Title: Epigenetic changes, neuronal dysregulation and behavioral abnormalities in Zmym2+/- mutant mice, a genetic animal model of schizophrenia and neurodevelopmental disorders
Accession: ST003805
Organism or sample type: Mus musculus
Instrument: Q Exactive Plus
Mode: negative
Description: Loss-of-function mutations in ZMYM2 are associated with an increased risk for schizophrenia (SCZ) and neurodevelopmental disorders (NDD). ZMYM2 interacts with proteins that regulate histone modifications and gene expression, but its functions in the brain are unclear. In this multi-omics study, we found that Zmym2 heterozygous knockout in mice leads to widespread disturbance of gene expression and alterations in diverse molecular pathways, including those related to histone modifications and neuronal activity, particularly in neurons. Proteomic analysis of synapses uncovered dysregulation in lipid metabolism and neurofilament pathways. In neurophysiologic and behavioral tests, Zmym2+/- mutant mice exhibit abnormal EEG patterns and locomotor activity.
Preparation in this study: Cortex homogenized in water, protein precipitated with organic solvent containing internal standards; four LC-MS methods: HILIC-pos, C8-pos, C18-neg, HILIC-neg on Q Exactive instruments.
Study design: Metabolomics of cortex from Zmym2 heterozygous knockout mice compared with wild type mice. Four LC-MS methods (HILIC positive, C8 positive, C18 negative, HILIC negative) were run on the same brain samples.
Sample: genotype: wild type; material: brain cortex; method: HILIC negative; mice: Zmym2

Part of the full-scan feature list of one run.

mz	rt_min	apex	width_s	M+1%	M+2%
96.960	12.83	3.1e5	2	-	-
76.970	12.84	1.5e6	2	-	-
73.030	12.84	1.9e5	3	-	-
94.981	12.85	1.5e6	7	-	-
172.965	12.86	2.0e5	4	-	-
78.959	12.86	1.9e5	3	-	-
89.024	12.86	1.3e6	1	-	-
76.970	12.87	1.4e6	2	-	-
122.976	12.88	3.2e5	2	-	-
96.960	12.88	3.7e5	4	-	-
154.954	12.88	1.4e5	3	-	-
73.029	12.89	1.7e5	2	-	-
73.030	12.91	2.0e5	2	-	-
78.959	12.91	2.0e5	5	-	-
172.952	12.91	1.9e5	5	-	-
154.941	12.91	1.7e5	7	-	-
96.970	12.92	1.9e5	3	-	-
96.960	12.92	4.2e5	4	-	-
122.976	12.92	3.7e5	3	-	-
154.955	12.92	1.4e5	2	-	-
89.024	12.93	1.4e6	3	-	-
130.087	12.93	1.6e5	11	-	-
76.970	12.93	1.4e6	2	-	-
172.950	12.94	2.1e5	9	-	-
76.970	12.95	1.7e6	3	-	-
89.024	12.95	1.2e6	3	-	-
73.030	12.96	1.9e5	2	-	-
78.959	12.96	2.1e5	8	-	-
73.030	12.99	2.0e5	2	-	-
122.976	13.00	3.6e5	3	-	-
154.954	13.00	1.3e5	5	-	-
96.960	13.00	3.6e5	3	-	-
96.970	13.00	1.7e5	1	-	-
122.976	13.01	3.5e5	2	-	-
96.970	13.01	1.8e5	2	-	-
73.029	13.01	1.7e5	1	-	-
89.024	13.02	1.2e6	4	-	-
154.942	13.03	2.8e5	6	-	-
94.981	13.03	1.6e6	12	-	-
76.970	13.03	1.6e6	3	-	-
172.950	13.04	2.0e5	5	-	-
156.944	13.06	1.6e6	6	-	-
88.988	13.06	4.8e5	24	-	-
136.937	13.06	3.6e5	24	-	-
172.966	13.06	2.5e5	14	-	-
292.946	13.06	2.2e5	171	-	-
122.976	13.06	3.7e5	2	-	-
73.030	13.07	2.0e5	4	-	-
172.951	13.08	2.1e5	8	-	-
172.952	13.08	1.9e5	3	-	-
122.976	13.10	3.9e5	2	-	-
96.970	13.10	2.3e5	6	-	-
76.970	13.10	1.7e6	3	-	-
112.052	13.11	4.1e5	67	-	-
73.029	13.11	2.1e5	3	-	-
89.024	13.11	1.3e6	7	-	-
76.970	13.13	1.6e6	3	-	-
172.951	13.13	2.3e5	3	-	-
94.981	13.14	1.7e6	2	-	-
172.966	13.15	2.3e5	6	-	-
96.960	13.15	4.5e5	8	-	-
96.970	13.15	2.1e5	2	-	-
510.810	13.15	1.6e5	96	-	-
130.087	13.15	1.6e5	12	-	-
88.988	13.16	4.4e5	36	-	-
122.976	13.16	4.0e5	5	-	-
172.951	13.16	2.1e5	5	-	-
274.881	13.17	3.6e5	202	-	-
94.981	13.17	1.6e6	2	-	-
76.970	13.17	1.5e6	1	-	-
154.941	13.19	1.7e5	3	-	-
94.981	13.20	1.6e6	2	-	-
76.970	13.20	1.5e6	1	-	-
122.976	13.21	3.5e5	1	-	-
156.944	13.21	1.6e6	7	-	-
353.858	13.21	3.9e5	169	-	-
235.921	13.21	1.7e5	186	-	-
430.836	13.22	7.2e5	162	-	-
413.825	13.22	3.9e5	158	-	-
96.960	13.22	3.6e5	7	-	-
172.966	13.22	2.2e5	24	-	-
78.959	13.22	2.1e5	10	-	-
94.981	13.22	1.7e6	1	-	-
172.951	13.22	2.2e5	8	-	-
96.970	13.22	1.9e5	3	-	-
136.937	13.24	3.2e5	3	-	-
172.967	13.24	1.6e5	2	-	-
89.024	13.24	1.2e6	3	-	-
96.970	13.25	1.6e5	2	-	-
130.087	13.26	1.5e5	12	-	-
76.970	13.27	1.5e6	4	-	-
73.030	13.27	1.9e5	2	-	-
94.981	13.28	1.7e6	6	-	-
122.976	13.28	4.0e5	3	-	-
136.937	13.28	3.3e5	1	-	-
172.950	13.29	1.8e5	6	-	-
96.960	13.32	3.5e5	3	-	-
73.030	13.34	1.6e5	2	-	-
94.981	13.35	1.7e6	11	-	-
122.976	13.35	3.4e5	3	-	-
89.024	13.36	1.3e6	3	-	-
76.970	13.37	1.6e6	5	-	-
96.960	13.37	3.4e5	1	-	-
73.030	13.37	1.9e5	4	-	-
96.970	13.38	2.0e5	9	-	-
122.976	13.40	3.7e5	3	-	-
78.959	13.40	2.2e5	10	-	-
96.960	13.40	3.9e5	3	-	-
172.950	13.40	2.2e5	7	-	-
89.024	13.42	1.4e6	3	-	-
76.970	13.43	1.6e6	2	-	-
156.944	13.43	1.7e6	11	-	-
234.922	13.44	1.5e6	238	-	-
310.902	13.44	1.4e6	211	-	-
294.889	13.44	1.3e6	205	-	-
136.937	13.44	3.6e5	20	-	-
96.970	13.44	1.8e5	2	-	-
96.960	13.44	3.9e5	4	-	-
78.959	13.44	2.0e5	2	-	-
122.976	13.45	3.5e5	1	-	-
78.959	13.46	1.9e5	3	-	-
96.970	13.46	1.7e5	2	-	-
122.976	13.47	3.7e5	6	-	-
89.024	13.48	1.1e6	3	-	-
73.029	13.49	1.6e5	1	-	-
295.888	13.51	2.2e5	148	-	-
96.960	13.51	3.5e5	5	-	-
140.986	13.51	3.5e5	45	-	-
154.954	13.52	1.5e5	6	-	-
94.981	13.52	1.6e6	1	-	-
89.024	13.52	1.4e6	4	-	-
76.970	13.55	1.7e6	5	-	-
94.981	13.55	1.6e6	2	-	-
172.950	13.55	2.0e5	7	-	-
122.976	13.56	3.8e5	1	-	-
89.024	13.56	1.3e6	2	-	-
94.981	13.58	1.6e6	5	-	-
76.970	13.58	1.5e6	4	-	-
122.976	13.59	3.9e5	1	-	-
89.024	13.59	1.3e6	3	-	-
73.029	13.60	1.9e5	2	-	-
122.976	13.60	3.8e5	2	-	-
73.029	13.62	1.9e5	2	-	-
372.866	13.62	4.8e5	160	-	-
509.813	13.62	2.5e5	86	-	-
412.826	13.63	1.2e6	167	-	-
96.960	13.63	3.9e5	3	-	-
431.836	13.63	2.4e5	157	-	-
172.950	13.64	2.3e5	8	-	-
78.959	13.65	1.9e5	11	-	-
96.970	13.65	2.0e5	5	-	-
156.944	13.66	1.6e6	16	-	-
76.970	13.66	1.5e6	2	-	-
73.030	13.66	2.0e5	2	-	-
89.025	13.68	9.9e5	3	-	-
122.976	13.68	4.0e5	4	-	-
73.029	13.68	2.0e5	2	-	-
414.822	13.69	2.6e5	146	-	-
294.896	13.69	1.9e5	106	-	-
76.970	13.69	1.5e6	2	-	-
89.024	13.69	1.2e6	2	-	-
330.999	13.69	1.6e5	258	-	-
94.981	13.70	1.5e6	1	-	-
136.937	13.70	3.5e5	6	-	-
78.959	13.70	1.7e5	9	-	-
96.960	13.70	3.9e5	8	-	-
154.942	13.70	1.8e5	5	-	-
96.970	13.70	1.8e5	3	-	-
94.981	13.71	1.7e6	1	-	-
76.970	13.71	1.4e6	3	-	-
172.951	13.73	1.9e5	9	-	-
73.029	13.73	1.9e5	2	-	-
154.941	13.73	1.6e5	8	-	-
122.976	13.74	3.6e5	1	-	-
73.029	13.75	2.1e5	1	-	-
94.981	13.76	1.7e6	3	-	-
76.970	13.77	1.5e6	2	-	-
136.937	13.77	3.4e5	4	-	-
172.950	13.78	2.1e5	6	-	-
96.960	13.79	3.4e5	2	-	-
73.030	13.79	2.4e5	3	-	-
88.988	13.80	4.1e5	37	-	-
172.991	13.80	5.9e5	12	-	-
391.909	13.82	1.5e5	15	24	-
96.960	13.83	3.1e5	6	-	-
130.087	13.84	1.8e5	42	-	-
172.950	13.84	2.4e5	5	-	-
73.029	13.84	2.0e5	3	-	-
234.929	13.85	2.7e5	204	-	-
122.976	13.86	7.7e5	7	3	-
174.962	13.86	5.3e5	303	-	-
136.937	13.86	3.9e5	4	-	-
172.966	13.86	2.5e5	25	-	-
172.737	13.86	1.7e5	171	-	-
73.029	13.87	2.3e5	1	-	-
112.052	13.89	3.6e5	14	-	-
89.024	13.89	1.1e6	4	-	-
122.976	13.90	9.8e5	1	-	-
163.986	13.90	6.0e5	10	15	-
156.952	13.90	3.6e5	308	-	-
